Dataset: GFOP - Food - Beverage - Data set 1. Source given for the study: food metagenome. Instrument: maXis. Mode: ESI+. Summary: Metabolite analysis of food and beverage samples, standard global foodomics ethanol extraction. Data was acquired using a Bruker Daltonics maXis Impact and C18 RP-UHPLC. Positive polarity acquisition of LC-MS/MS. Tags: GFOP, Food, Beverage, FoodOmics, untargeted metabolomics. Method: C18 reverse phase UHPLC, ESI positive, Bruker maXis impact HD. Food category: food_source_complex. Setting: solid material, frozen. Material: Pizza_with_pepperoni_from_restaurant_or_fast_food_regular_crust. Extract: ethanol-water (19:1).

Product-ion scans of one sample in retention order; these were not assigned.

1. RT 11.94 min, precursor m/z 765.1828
strong (>30%): 765.184
medium (5-30%): 101.071 627.541 762.497 763.249 763.493
weak (<5%): 184.069 762.738

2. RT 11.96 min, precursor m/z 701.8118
strong (>30%): 701.811
medium (5-30%): 685.451 698.441 698.952 699.448
weak (<5%): 682.438 699.582 700.216

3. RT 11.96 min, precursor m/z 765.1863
strong (>30%): 765.185
medium (5-30%): 101.071 763.500
weak (<5%): 184.073 410.258 559.524 627.539 762.493 762.752

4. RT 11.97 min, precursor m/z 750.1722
strong (>30%): 750.175
medium (5-30%): 389.306 533.330 559.509 707.465 707.961 747.493 747.991 748.247 748.486

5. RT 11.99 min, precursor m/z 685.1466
strong (>30%): 409.261 438.795 447.299 559.511 670.784 671.122 671.455 681.954 682.207 682.448 682.692 683.386 683.435
medium (5-30%): 117.088 533.328 583.385 622.436 670.948

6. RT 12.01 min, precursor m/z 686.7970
strong (>30%): 686.799
weak (<5%): 186.123 380.246 409.265 429.289 447.293 467.308 496.330 496.826 505.330 554.370 559.516 670.778 671.111 679.459 683.436 684.386 684.846

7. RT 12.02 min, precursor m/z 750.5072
strong (>30%): 750.508
medium (5-30%): 747.490 747.988
weak (<5%): 322.208 389.298 438.791 747.744 748.242

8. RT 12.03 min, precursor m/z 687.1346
strong (>30%): 687.133
medium (5-30%): 685.447
weak (<5%): 342.220 371.243 409.264 429.280 438.289 438.790 467.307 496.331 496.822 505.335 525.350 621.422 670.779 671.118 679.463 684.840

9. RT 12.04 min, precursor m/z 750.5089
strong (>30%): 750.508
medium (5-30%): 747.750 747.991
weak (<5%): 505.332 687.138 707.719 707.967 747.482 748.242

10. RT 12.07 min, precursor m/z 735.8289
strong (>30%): 735.831
medium (5-30%): 184.073 733.981
weak (<5%): 185.080 696.710 733.492

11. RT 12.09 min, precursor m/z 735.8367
strong (>30%): 735.834
medium (5-30%): 184.072 687.136 732.979
weak (<5%): 158.962 686.795 687.473 698.968 733.224 733.468 733.722

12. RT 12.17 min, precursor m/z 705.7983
strong (>30%): 705.799
medium (5-30%): 686.799 687.135 690.132 690.464
weak (<5%): 135.003 539.350 685.451 685.957 687.472 687.811 703.945

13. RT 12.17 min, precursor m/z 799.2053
strong (>30%): 799.206
medium (5-30%): 795.280 795.524 795.776 796.023 796.522 797.516

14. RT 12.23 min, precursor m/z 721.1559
strong (>30%): 721.160
medium (5-30%): 718.720 719.224 719.477
weak (<5%): 718.461 718.976 719.157

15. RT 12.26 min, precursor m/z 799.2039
strong (>30%): 799.207
medium (5-30%): 795.274 795.525 795.779 796.024 796.520
weak (<5%): 661.530 796.263

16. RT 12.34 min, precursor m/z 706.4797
strong (>30%): 706.481
weak (<5%): 117.091 135.002 380.246 409.772 447.292 467.310 496.327 496.838 525.346 689.211 704.498 704.625

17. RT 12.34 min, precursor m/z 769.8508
strong (>30%): 769.852
medium (5-30%): 766.502
weak (<5%): 341.306 627.532 706.148 755.500 766.246 766.752

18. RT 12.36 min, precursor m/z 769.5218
strong (>30%): 769.520
medium (5-30%): 706.473 766.266
weak (<5%): 389.257 627.523 766.008 766.504 766.755 766.990

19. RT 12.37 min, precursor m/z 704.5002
strong (>30%): 380.245 380.753 390.250 438.292 467.804 525.849 689.454 700.962 701.222

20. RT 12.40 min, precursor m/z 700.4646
strong (>30%): 698.445 698.949 700.461
medium (5-30%): 157.105 409.267 438.289 438.787 447.278 467.300 467.815 496.329 505.333 525.359 675.456

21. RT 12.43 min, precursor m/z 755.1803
strong (>30%): 184.073 755.178
weak (<5%): 135.001 146.982 185.078 687.557 706.472 706.804 711.480 751.492 751.738

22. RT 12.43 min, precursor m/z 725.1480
strong (>30%): 706.146 722.225 722.472 725.145
medium (5-30%): 568.371 661.525 685.429 686.451 706.483 706.825 707.140 721.159 721.487 721.815 721.968 722.727 722.977
weak (<5%): 723.461

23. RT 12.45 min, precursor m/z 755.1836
strong (>30%): 184.073 755.180
medium (5-30%): 185.078
weak (<5%): 124.998 146.981 424.262 695.458 706.480 706.822 752.011

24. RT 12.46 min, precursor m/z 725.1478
strong (>30%): 706.151 706.483 722.227 725.144
medium (5-30%): 685.437 686.444 706.817 709.476 709.803 710.974 711.211 721.498 721.972 722.160 722.474 722.724 722.967 723.230

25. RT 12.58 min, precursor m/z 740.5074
strong (>30%): 740.502
medium (5-30%): 736.735 736.978 737.244 737.497
weak (<5%): 722.232 722.472 737.736

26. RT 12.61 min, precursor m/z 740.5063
strong (>30%): 740.503
medium (5-30%): 736.492 736.737 736.986 737.242 737.488
weak (<5%): 722.475 725.719 726.225 737.732 737.996

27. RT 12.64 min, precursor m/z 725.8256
strong (>30%): 725.831
medium (5-30%): 661.544 722.221 722.481
weak (<5%): 438.281 539.347 621.398 662.535 685.437

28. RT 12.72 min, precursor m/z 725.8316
strong (>30%): 725.830
weak (<5%): 380.243 389.253 409.779 438.290 496.828 563.381 685.436 686.414 705.800 707.493 722.468

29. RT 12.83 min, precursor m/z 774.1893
strong (>30%): 774.191
weak (<5%): 146.981 725.503 725.852 726.154 770.505

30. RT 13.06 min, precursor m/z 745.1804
strong (>30%): 745.176
medium (5-30%): 603.536 604.537 703.463 709.381
weak (<5%): 120.967 164.007 184.074 729.224 741.499

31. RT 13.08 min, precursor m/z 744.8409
strong (>30%): 603.535 604.541 744.839
medium (5-30%): 164.006 184.071 265.255 339.291 578.520 600.499 601.513 605.534 698.489 703.476 709.381 729.233 741.516
weak (<5%): 120.967 725.741

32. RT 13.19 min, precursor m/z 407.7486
strong (>30%): 86.096 125.000 163.014 184.073 189.005 333.150 334.170 335.167 352.178
medium (5-30%): 131.000 140.986 167.005 174.991 181.027 199.001 203.020 337.171 351.158
